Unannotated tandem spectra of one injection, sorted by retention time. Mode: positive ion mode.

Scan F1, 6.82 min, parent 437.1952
strong (>30%): 437.1958
medium (5-30%): 123.0380 251.1243 303.1189
weak (<5%): 304.1204

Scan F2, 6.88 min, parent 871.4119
strong (>30%): 437.1967 453.1664
medium (5-30%): 119.0822 123.0382 137.0556 209.0768 237.1057 255.1202 438.1952 454.1729 455.1795 455.2243 457.2469 459.2195 461.2292
weak (<5%): 155.0549 197.0750 329.1599

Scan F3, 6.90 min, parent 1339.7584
strong (>30%): 229.1551
medium (5-30%): 230.1570 342.2383 357.1770 470.2666 585.3261 640.3697 699.4137
weak (<5%): 70.0608 242.1531 386.1997 437.1888 456.2863 471.2705 481.2872 499.2901 527.2975 567.3169 600.3493 641.3840 698.4081 714.3787 785.4132 792.4249 898.5041 899.5101 1225.1755

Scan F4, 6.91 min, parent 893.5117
strong (>30%): 229.1539
medium (5-30%): 86.0914 123.0375 171.1109 195.1001 202.0820 215.1390 227.1850 228.1375 230.1553 240.1378 243.1313 244.0939 249.1089 259.1084 284.1960 285.1514 287.1736 315.1660 355.1632 357.1778 386.2011 399.2206 437.2039 453.2714 470.2639 510.2610 570.3634 598.3598 640.3661 726.4137 753.4499 785.4004
weak (<5%): 370.2465 579.7953 600.3351

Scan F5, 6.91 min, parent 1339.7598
strong (>30%): 229.1542
medium (5-30%): 230.1578 284.1965 342.2397 357.1830 437.1977 456.2912 470.2590 499.2857 527.2816 582.3437 585.3229 698.4027 753.4573 754.4490 785.4284 786.4086 869.5190 898.5037 985.5402 1225.2094 1225.6769
weak (<5%): 601.3539 640.3701 641.3809 699.4055 768.3873 1269.6718

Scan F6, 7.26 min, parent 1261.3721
strong (>30%): 229.1542 496.2526 609.3397 610.3378
medium (5-30%): 214.1169 230.1588 283.1366 328.1598 342.2355 372.1826 396.2208 470.2628 497.2539 510.2732 582.3416 592.3164 611.3367 640.3729 666.4036 819.4692 906.4976 945.5355 980.5710

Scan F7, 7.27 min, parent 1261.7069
strong (>30%): 229.1531 609.3353
medium (5-30%): 214.1187 230.1496 282.1813 328.1622 342.2370 357.1761 470.2615 485.2734 496.2512 497.2543 581.3418 592.3078 610.3331 640.3765 698.4033 737.4248 906.5120
weak (<5%): 212.1004 283.1424 311.1382 330.1810 354.1767 396.2347 456.2790 471.2587 510.2659 582.3481 583.3356 598.3568 611.3401 623.3427 819.4792 954.5231 1067.6144

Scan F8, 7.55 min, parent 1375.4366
strong (>30%): 570.3493 609.3359
medium (5-30%): 211.1401 214.1179 282.1798 283.1359 324.2252 328.1636 360.2103 382.2076 396.2236 439.2603 485.2693 496.2505 497.2514 510.2629 571.3536 581.3378 582.3438 592.3173 610.3394 611.3461 640.3602 683.4360 793.4800 820.4651 906.5133 907.5175 926.5093
weak (<5%): 247.1290 680.3938 684.4346 798.4681 819.4764 891.4929 1067.6191

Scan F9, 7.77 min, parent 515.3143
strong (>30%): 104.1037 313.2747 459.2480
medium (5-30%): 86.0940 146.9777 181.0885 197.0782 460.2536
weak (<5%): 97.0621 105.1049 267.1211 461.2579

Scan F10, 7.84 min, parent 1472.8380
strong (>30%): 609.3367 610.3365
medium (5-30%): 214.1172 328.1609 496.2493 497.2563 581.3441 592.3099 611.3455 819.4691 906.5010 907.5124
weak (<5%): 283.1382 396.2204 485.2670 564.3160 582.3409 593.3181 770.9321 771.4400 834.9931 1167.6891

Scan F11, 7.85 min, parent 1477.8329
strong (>30%): 328.1623 609.3375 610.3372
medium (5-30%): 214.1157 329.1600 396.2252 428.2497 496.2550 497.2569 581.3424 592.3132 593.2957 611.3436 819.4719 906.4921 1345.7773
weak (<5%): 141.1016 186.1216 283.1451 372.1873 398.2325 425.2210 485.2713 506.2837 517.3304 522.3599 737.4006 744.4667 770.9313 771.4410 771.9474 772.4241 820.4843 945.0057 1299.1705

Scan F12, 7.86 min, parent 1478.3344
strong (>30%): 609.3364 610.3395
medium (5-30%): 186.1231 214.1171 283.1419 328.1596 329.1505 396.2261 496.2529 497.2525 581.3399 582.3412 592.3071 611.3443 631.3184 771.4553 819.4736 906.5007
weak (<5%): 379.2417 593.3121 881.4684

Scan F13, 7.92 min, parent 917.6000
strong (>30%): 339.2906 438.2986 480.3099
medium (5-30%): 104.1038 123.0371 155.0082 177.0851 195.1011 216.0635 237.1044 266.2840 284.2955 308.2997 340.2935 364.2614 419.2583 420.2861 421.2089 433.2025 439.3062 440.3051 462.3036 463.2998 475.2154 481.3123 482.2651 482.3642 483.2655 677.9844 789.9871

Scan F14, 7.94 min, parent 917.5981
strong (>30%): 266.2839 339.2898 340.2950 438.2986 482.2638 482.3626 677.9771
medium (5-30%): 104.1021 123.0384 249.1072 267.2848 284.2910 308.2961 420.2776 421.2165 433.2031 439.3024 480.2952 483.3629 485.2624 522.3517 565.9703 789.9891

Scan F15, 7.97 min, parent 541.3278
strong (>30%): 104.1027 485.2654
medium (5-30%): 123.0375 123.0791 146.9790 221.1134 281.0984 339.2884 486.2663
weak (<5%): 504.3560

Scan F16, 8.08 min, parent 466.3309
strong (>30%): 292.3012
medium (5-30%): 95.0828 98.9802 155.0085 223.0872 293.3031 310.3116 327.2862 390.2795 464.3244
weak (<5%): 79.0510 121.0621 123.0419 205.0822 446.3089

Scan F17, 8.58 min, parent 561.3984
strong (>30%): 561.3984
weak (<5%): 104.1029 113.0582 123.0760 139.0705 139.1062 181.0826 559.3758

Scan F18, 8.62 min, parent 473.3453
strong (>30%): 473.3466
weak (<5%): 267.1201

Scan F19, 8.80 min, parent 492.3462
strong (>30%): 320.3329
medium (5-30%): 81.0646 98.9803 109.0946 123.0379 181.0865 321.3333 338.3419 339.3488 418.3120 492.3502
weak (<5%): 110.0941 111.0763 155.0080 193.0818 195.0987 209.0797 235.0938 264.1325 277.1081 474.3341 475.3357

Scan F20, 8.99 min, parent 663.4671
strong (>30%): 663.4688
weak (<5%): 123.0408 139.0062 181.0836

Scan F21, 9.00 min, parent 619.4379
strong (>30%): 619.4391
weak (<5%): 123.0386 151.0747 177.0886 221.1163 293.1364 293.1720 393.9738 540.0057

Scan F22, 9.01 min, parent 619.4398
strong (>30%): 619.4406
medium (5-30%): 123.0380
weak (<5%): 97.0614 125.0955 137.0946 197.0767 221.1119 279.1232 477.3573 477.9909 539.9902 558.0221

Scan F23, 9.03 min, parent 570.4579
strong (>30%): 89.0549 123.0382 133.0822 177.1106 197.0774 329.1564
medium (5-30%): 121.0566 137.0517 139.0696 149.0918 165.0518 181.0794 209.0769 221.1147 237.1122 283.1203 309.1290

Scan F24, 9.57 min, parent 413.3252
strong (>30%): 413.3236
medium (5-30%): 121.0599 123.0370 157.0838 411.2786

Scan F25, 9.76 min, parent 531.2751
strong (>30%): 119.0820
medium (5-30%): 120.0857 123.0387 133.0607 135.0775
weak (<5%): 111.0385 129.0488 137.0572 197.0801 263.1275

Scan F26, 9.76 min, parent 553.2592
strong (>30%): 553.2578
medium (5-30%): 119.0811 123.0384 137.0525 221.1152 237.1071 253.1398 419.1823
weak (<5%): 193.0804 249.1114 323.1516 327.1470 550.6370 551.2404

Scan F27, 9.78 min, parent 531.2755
strong (>30%): 119.0820
medium (5-30%): 120.0857 123.0394 133.0613 135.0775
weak (<5%): 91.0480 111.0393 137.0537 263.1230

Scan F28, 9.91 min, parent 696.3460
strong (>30%): 581.2424 659.2864
medium (5-30%): 337.0269 393.0874 525.1801 526.1864 582.2457 637.3069 638.3075 660.2917
weak (<5%): 394.0912 469.1155 583.2498

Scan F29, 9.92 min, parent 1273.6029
strong (>30%): 637.3065 638.3102
medium (5-30%): 581.2441 582.2476 639.3135

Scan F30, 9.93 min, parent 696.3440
strong (>30%): 581.2440 637.3077 659.2887
medium (5-30%): 337.0257 393.0887 525.1818 582.2480 638.3106 660.2919
weak (<5%): 526.1863 583.2495

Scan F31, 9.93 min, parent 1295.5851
strong (>30%): 659.2885 660.2921
medium (5-30%): 637.3060 638.3089 661.2950

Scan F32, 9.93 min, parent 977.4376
strong (>30%): 659.2888 660.2919
medium (5-30%): 341.1592 581.2441 637.3062 638.3110 661.2927
weak (<5%): 582.2480

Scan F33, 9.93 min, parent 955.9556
strong (>30%): 581.2453 582.2462 637.3056 638.3103
medium (5-30%): 321.1341 321.1685 323.1464 337.0251 393.0856 525.1816 526.1858 583.2491 639.3083 659.2872
weak (<5%): 319.2247 321.2021 325.1634 660.2946 951.5970

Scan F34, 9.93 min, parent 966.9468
strong (>30%): 581.2449 637.3065 638.3093 659.2864
medium (5-30%): 327.1419 327.1776 329.1574 335.1475 393.0875 525.1809 582.2458 639.3126 660.2939 661.2880
weak (<5%): 197.0774 255.1224 333.2767 335.1873 337.0286 337.1592 526.1865 527.1884 583.2661

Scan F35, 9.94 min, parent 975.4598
strong (>30%): 659.2899 660.2919
medium (5-30%): 339.1395 341.1593 581.2419 637.3055 638.3102 661.2960
weak (<5%): 137.0536 264.2716 335.2170 337.1619 582.2504

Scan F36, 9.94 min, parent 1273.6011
strong (>30%): 581.2438 637.3063 638.3101
medium (5-30%): 582.2458 639.3170

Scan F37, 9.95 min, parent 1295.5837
strong (>30%): 659.2905 660.2949
medium (5-30%): 637.3040 638.3104 661.2963
weak (<5%): 581.2429 639.3113

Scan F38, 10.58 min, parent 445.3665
strong (>30%): 445.3684
medium (5-30%): 123.0369 137.0560 181.0831 183.0601 237.1424 255.1196 311.1468

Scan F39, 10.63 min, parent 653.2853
strong (>30%): 99.0219 123.0386 329.0980 352.9991 409.0648 541.1570 597.2216 598.2225 653.2812
medium (5-30%): 137.0551 147.1143 163.0695 179.0659 179.1052 181.0842 183.0625 193.0811 237.1093 239.0527 255.1209 267.1187 273.0318 291.1257 295.1135 295.1562 309.1310 311.0956 311.1454 323.1512 367.1728 410.0647 411.0577 485.0966 542.1639 543.1625 599.2241

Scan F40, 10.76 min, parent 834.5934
strong (>30%): 184.0742 236.2381 264.2690 492.4801
medium (5-30%): 123.0386 137.0547 163.0715 165.0480 181.0810 193.0817 195.0970 197.0743 207.0945 209.0762 221.1127 224.2363 237.1088 237.2394 251.0895 251.1256 252.2687 253.1417 254.2474 255.1186 256.2618 265.2717 282.2789 327.1375 329.1563 367.1863 385.1895 399.2060 462.4788 474.4680 476.4773 493.4841

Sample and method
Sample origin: Homo sapiens
Instrument: maXis
Extract: ethyl acetate and methanol
Material: sputum
Clinical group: cystic fibrosis
Method: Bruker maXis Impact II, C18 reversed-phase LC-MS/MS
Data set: Longitudinal CF Sputum Samples
Tags: Cystic Fibrosis
Repository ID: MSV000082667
